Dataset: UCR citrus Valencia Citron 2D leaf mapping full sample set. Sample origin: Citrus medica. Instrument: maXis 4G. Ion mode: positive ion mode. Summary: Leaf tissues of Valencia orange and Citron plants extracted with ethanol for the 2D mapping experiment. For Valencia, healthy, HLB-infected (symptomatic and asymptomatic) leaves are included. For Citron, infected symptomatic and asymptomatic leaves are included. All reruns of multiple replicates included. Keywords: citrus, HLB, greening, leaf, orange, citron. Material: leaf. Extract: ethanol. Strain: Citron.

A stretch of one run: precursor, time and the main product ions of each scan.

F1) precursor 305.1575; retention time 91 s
(305.1607 10000), (285.1910 559), (238.0576 647), (216.0511 588), (213.9492 647), (198.0580 412), (175.0246 823), (174.9693 1265), (155.9613 853), (148.0453 588), (132.0069 588), (130.0508 647), (98.9847 1000)

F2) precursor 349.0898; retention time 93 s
(349.0933 10000), (347.1389 389), (306.9533 565), (301.0762 1414), (260.9650 601), (232.9321 1025), (232.0487 601), (147.0416 919), (101.1065 742)

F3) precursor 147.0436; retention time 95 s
(147.0454 10000), (119.0469 1100), (91.0795 742)

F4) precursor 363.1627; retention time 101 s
(363.1642 10000), (361.3536 686), (347.8485 541), (325.0130 1083), (322.0949 686), (305.1584 3213), (301.1185 903), (299.0066 758), (249.9064 650), (232.0651 903), (177.0506 686)

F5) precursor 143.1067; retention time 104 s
(143.1042 5645), (126.1038 613), (125.0946 10000), (118.9455 645), (115.9659 1032), (113.0955 4160), (107.0834 2162), (95.0930 903), (84.9581 839), (82.0753 516), (81.0670 3613)

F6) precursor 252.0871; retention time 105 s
(252.0885 5254), (235.0777 1115), (234.0827 3201), (216.0188 756), (206.9889 504), (206.0695 720), (193.0053 971), (177.0530 648), (134.0457 10000), (116.0358 1331), (91.0532 756), (88.0384 1798)

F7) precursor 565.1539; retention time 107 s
(565.1594 8564), (540.9371 787), (533.7111 972), (471.0761 972), (465.0718 1019), (441.1465 1157), (434.1062 880), (433.1163 10000), (416.1215 1436), (415.0971 1759), (398.0858 1482), (397.0872 2964), (386.9741 1157), (368.0842 1759), (350.0721 1065), (350.0487 1157), (349.0831 1065), (344.0776 972), (338.0703 1019), (337.0658 1898), (323.0872 880), (313.0591 2964), (310.0781 1065), (309.0708 1759), (307.0811 972), (305.9919 1296), (298.1010 926), (297.0722 1065), (295.0355 1250), (284.0685 926), (283.0585 1250), (260.0690 833), (227.0739 741), (178.0408 880), (165.0186 1620), (147.0430 972)

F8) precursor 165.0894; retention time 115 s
(165.0920 10000), (163.0427 592), (162.0021 681), (160.0142 651), (157.0231 710), (156.9584 681), (155.9774 592), (155.0286 917), (151.0597 828), (151.0111 1065), (144.0681 1835), (143.9996 769), (142.9687 385), (138.0601 1036), (136.0548 917), (133.0331 681), (125.9877 1183), (115.9999 503), (113.0936 858), (109.0683 1183)

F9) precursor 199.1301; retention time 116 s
(199.1288 10000), (181.1195 813), (177.9784 742), (176.9706 1343), (156.9778 848), (139.0713 1131), (135.9385 1060), (128.9500 1060), (116.9670 848), (115.9808 954), (84.9352 1060), (81.0477 1131)

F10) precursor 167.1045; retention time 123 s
(167.1064 10000), (159.9681 1105), (159.0760 1133), (155.0398 959), (151.0989 581), (149.0552 843), (138.0613 901), (136.9276 668), (136.0628 581), (125.9847 610), (102.9686 901), (84.9539 727)

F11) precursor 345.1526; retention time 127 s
(345.1529 10000), (341.3531 502), (323.0254 1147), (315.8327 609), (301.9826 466), (271.0407 896), (254.9196 502), (241.1189 1039), (221.1214 1147), (183.0653 1039), (160.9904 789)

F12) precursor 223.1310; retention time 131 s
(223.1316 10000), (221.0537 411), (212.9737 345), (211.0438 280), (205.1494 395), (205.1224 493), (199.0757 329), (198.9526 543), (191.0727 789), (191.0260 280), (187.0952 428), (182.9512 296), (175.0015 493), (174.1036 345), (171.1989 724), (170.9945 395), (169.0444 477), (161.9866 444), (156.9782 477), (155.0414 280), (149.0614 526), (147.0475 1036), (141.9552 312), (136.9338 329), (134.9420 296), (132.0797 395), (123.1114 609), (119.0539 625), (105.0645 280), (91.0565 411), (83.0464 526)

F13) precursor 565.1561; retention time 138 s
(565.1608 10000), (548.5404 596), (544.5604 622), (536.9939 544), (504.1044 492), (500.5877 622), (490.0648 596), (434.1239 1969), (433.1164 2280), (424.9070 777), (415.1028 3237), (398.0945 777), (397.1057 570), (379.0988 958), (377.1078 544), (370.0979 518), (360.0128 648), (343.0816 1995), (337.0669 1606), (327.0810 544), (326.0703 881), (317.0717 544), (316.0658 674), (314.0708 777), (313.0698 4197), (298.0459 855), (297.0984 855), (285.0680 596), (284.0800 777), (283.0643 1399), (272.0664 648), (271.0818 674), (256.0741 829), (163.0387 544), (155.0698 492), (153.0380 648)

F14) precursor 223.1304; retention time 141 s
(223.1324 10000), (207.1633 708), (199.9980 679), (198.9630 1033), (195.1249 797), (175.1255 649), (154.9810 708)

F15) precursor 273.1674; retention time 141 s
(273.1695 10000), (271.1456 546), (248.9942 437), (238.0323 590), (231.0819 458), (230.0051 480), (211.0104 371), (172.9535 480), (150.9776 437)

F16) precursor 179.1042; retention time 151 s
(179.1047 10000), (177.0547 660), (174.0644 607), (163.1384 528), (161.0761 712), (160.9434 343), (160.1429 792), (157.9749 528), (155.0171 343), (153.9924 580), (151.9763 475), (151.0940 765), (150.0184 712), (149.0390 634), (141.9735 317), (134.0071 818), (105.0275 765), (86.0959 290)

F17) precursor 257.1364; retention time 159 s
(257.1366 10000), (252.1874 415), (248.9878 540), (248.0188 498), (247.1329 353), (243.1503 768), (243.0294 436), (229.1453 374), (229.1124 374), (221.0444 685), (220.0046 581), (219.0177 477), (215.0238 415), (213.0843 394), (205.9845 353), (195.0273 643), (187.0592 457), (183.0392 602), (163.0732 457), (161.0267 664), (159.1151 457), (154.9695 353), (149.1306 623), (147.0370 768), (145.1060 332), (114.9709 581), (95.0715 394), (83.0459 498)

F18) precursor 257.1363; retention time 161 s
(257.1377 10000), (238.0867 924), (229.0772 728), (211.0960 476), (177.0023 924), (167.1055 532), (155.9760 476)

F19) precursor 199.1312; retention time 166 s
(199.1308 10000), (195.9704 870), (192.9812 688), (181.1234 1920), (158.9953 978), (152.0215 1414), (127.0031 688), (74.9368 688)

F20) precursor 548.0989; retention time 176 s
(483.0916 570), (452.0546 665), (451.0461 475), (427.0252 475), (419.0338 713), (409.0153 570), (405.0468 546), (368.0627 594), (362.0486 760), (362.0319 594), (361.0429 1045), (360.9673 546), (347.0389 903), (337.0623 1829), (335.0532 570), (321.0644 570), (317.0752 522), (313.0631 689), (281.0305 784), (267.1194 522), (239.0214 1259), (237.0283 1069), (233.0138 665), (221.0096 855), (220.0120 546), (207.0167 1663), (201.0051 831), (189.0096 998), (170.9935 475), (148.0487 2162), (147.0680 713), (147.0441 10000), (137.0514 736), (119.0475 927), (119.0265 618), (119.0077 736)

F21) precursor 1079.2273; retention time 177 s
(951.1595 312), (823.5227 312), (727.1563 584), (548.6150 974), (548.1012 779), (377.0867 351), (376.0697 1156), (375.1105 1169), (375.0701 10000), (370.1118 598), (357.0612 338), (337.0536 519), (319.0630 351), (287.0457 507), (229.0332 9053), (207.0181 481), (169.0224 974), (147.0451 3467)

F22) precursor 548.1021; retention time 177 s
(453.1389 1064), (451.0426 766), (434.0363 1064), (429.1407 1021), (427.0532 596), (409.0435 894), (404.9935 894), (401.1216 723), (394.9664 1107), (371.0498 1149), (367.0574 809), (365.0460 1149), (361.0399 979), (355.1158 596), (349.0337 766), (343.0983 1064), (337.0676 1447), (319.0327 979), (307.1078 1149), (307.0332 1362), (289.0686 851), (276.0783 894), (263.1305 638), (263.0055 1149), (233.0743 936), (229.1526 1489), (221.0201 1107), (217.0520 851), (207.0231 1873), (197.1203 723), (195.1330 1021), (188.9999 1107), (148.0475 3276), (147.0755 1702), (147.0452 10000), (135.0915 1191)

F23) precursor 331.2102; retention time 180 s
(331.2117 10000), (329.1964 1930), (329.1577 170), (319.1188 212), (319.0716 201), (317.0665 360), (309.0706 276), (306.9069 223), (303.0430 233), (295.0495 212), (291.0546 255), (272.1439 265), (263.0097 223), (201.0087 180), (195.1197 212), (174.0101 297), (164.0274 403), (157.0224 191), (149.0607 265), (121.1037 350), (121.0207 148), (120.0514 127)

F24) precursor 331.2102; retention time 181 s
(331.2116 10000), (329.1950 1890), (329.1594 306), (288.8794 162), (287.0552 221), (284.0367 298), (279.0443 162), (277.1346 162), (259.0478 145), (231.0076 247), (223.0658 196), (216.9890 136), (201.9481 119), (201.0095 170), (147.0418 102)

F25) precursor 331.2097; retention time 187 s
(331.2139 10000), (329.6571 317), (329.1897 2781), (329.1185 634), (269.0806 390), (227.0796 536), (215.0702 415), (159.1156 415), (136.9228 561), (119.0433 561), (99.9270 366), (95.0876 488)

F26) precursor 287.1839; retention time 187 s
(287.1826 10000), (279.9923 1008), (248.9983 798), (240.1560 672), (230.0319 672), (227.0952 1261), (218.9679 462), (208.9957 924), (207.0181 1177), (186.9920 883), (178.0087 840), (165.1623 1555), (162.0548 756), (102.9682 1093)

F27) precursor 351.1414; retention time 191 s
(351.1456 10000), (349.0050 958), (336.1278 599), (330.1191 389), (325.1176 808), (321.0537 599), (318.9216 509), (315.9366 928), (309.0611 718), (308.8814 389), (293.0258 778), (291.9553 539), (273.0802 839), (248.1337 1707), (247.1288 3953), (235.1466 958), (230.0426 569), (217.0392 539), (215.0440 928), (207.1357 509), (177.1150 958), (177.0509 539), (166.0547 808), (165.0572 569), (163.1505 988), (162.9659 599), (162.0646 778), (151.1113 898), (147.0392 2335), (126.9972 599), (93.0736 869), (84.0429 1048)

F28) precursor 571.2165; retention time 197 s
(571.2111 10000), (555.2179 479), (554.2028 575), (553.5424 555), (553.2113 2031), (552.0376 575), (550.2399 498), (546.1714 460), (537.7485 536), (531.2238 728), (512.1775 900), (512.1066 517), (493.4814 498), (490.1719 460), (489.2390 498), (487.2465 939), (479.0985 555), (477.2191 632), (450.1912 517), (443.2086 441), (429.2025 498), (425.2337 613), (385.1988 498), (365.0672 421), (361.4393 460), (330.1740 460), (314.1961 441), (297.1513 498), (297.1290 517), (275.0465 575), (245.1926 460), (241.1507 479), (216.1089 651), (208.0700 498), (177.0557 632), (167.0640 460)

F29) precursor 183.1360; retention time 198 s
(183.1344 10000), (160.9632 906), (160.1503 528), (159.9736 1849), (159.8384 528), (141.9531 1359), (124.0354 906), (114.9372 792), (112.9523 1434), (88.9314 868)

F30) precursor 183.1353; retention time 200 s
(183.1363 10000), (178.9756 317), (177.9853 238), (161.9569 181), (155.1044 340), (141.9576 1247), (140.9930 238)

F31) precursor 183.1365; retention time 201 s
(183.1364 10000), (178.0509 829), (177.0489 1606), (176.9777 674), (176.0166 544), (168.0291 622), (167.1404 544), (167.0472 1114), (164.0660 1088), (164.0435 622), (163.0323 803), (159.9697 1348), (159.0591 803), (157.1428 699), (153.9633 751), (146.1051 596), (141.9546 725), (140.9865 544), (133.1018 648), (114.0519 933), (113.9613 803), (112.9570 984), (101.0338 648), (100.9386 803), (90.9479 544), (84.9598 648)

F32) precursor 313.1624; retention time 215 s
(313.1615 10000), (311.2190 261), (308.9387 392), (303.1853 359), (295.1021 409), (294.9691 311), (293.3339 196), (291.8779 637), (290.1121 392), (284.9441 572), (283.9100 376), (278.0833 409), (270.0439 359), (228.9413 670), (228.0069 294), (225.0587 605), (210.9262 523), (207.0860 605), (182.0413 229), (157.0165 327), (149.0603 898), (137.1360 425), (113.0993 392), (93.0728 180)

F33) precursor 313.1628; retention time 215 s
(313.1635 10000), (311.0933 804), (310.9557 522), (306.1356 457), (289.0154 348), (283.0842 370), (277.2188 630), (275.0639 326), (273.1086 413), (271.0717 826), (268.9167 413), (265.1635 544), (253.1078 391), (233.0382 696), (229.9858 478), (227.9001 630), (221.0255 391), (217.0554 739), (213.0415 478), (192.0005 565), (182.9269 587), (155.9700 326), (140.9820 717)

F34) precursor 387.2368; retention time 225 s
(387.2376 10000), (377.1782 247), (338.0728 224), (333.9634 177), (327.0779 283), (320.8713 330), (288.9128 141), (284.8704 188), (219.0953 377), (206.0081 212), (178.0578 271), (177.0537 294)

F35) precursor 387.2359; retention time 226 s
(387.2347 10000), (385.2209 426), (382.4066 368), (368.2741 426), (368.0659 233), (344.0303 407), (343.0706 465), (316.9559 233), (313.2033 349), (301.0921 291), (293.0023 213), (281.2517 388), (252.1657 775), (213.1461 388), (177.0529 446), (177.0366 252), (161.1055 698), (98.0661 581)

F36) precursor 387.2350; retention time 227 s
(387.2360 10000), (377.1243 327), (368.1946 370), (274.8875 327), (243.1504 806), (204.9447 349), (199.9980 676), (198.1006 610), (187.9930 457), (177.0537 305)

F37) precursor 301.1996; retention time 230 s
(301.1988 10000), (299.1766 417), (280.0480 548), (277.0886 548), (257.0397 439), (253.9411 395), (245.0428 504), (241.1673 395), (168.9586 351)

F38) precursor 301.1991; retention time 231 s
(301.1992 10000), (299.1828 598), (258.0217 1239), (232.9902 1282), (198.9320 940), (196.9547 684), (140.9974 684), (80.9000 641)

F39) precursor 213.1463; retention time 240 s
(213.1476 10000), (197.1579 708), (144.0016 767), (135.1167 590), (125.9802 472), (125.0588 826), (90.9474 531)

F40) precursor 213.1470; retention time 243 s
(213.1444 10000), (199.9672 421), (190.9643 540), (174.9868 480), (166.1323 601), (163.0289 601), (154.1353 601), (147.9470 421), (143.9880 360), (125.9838 630), (100.0733 660)
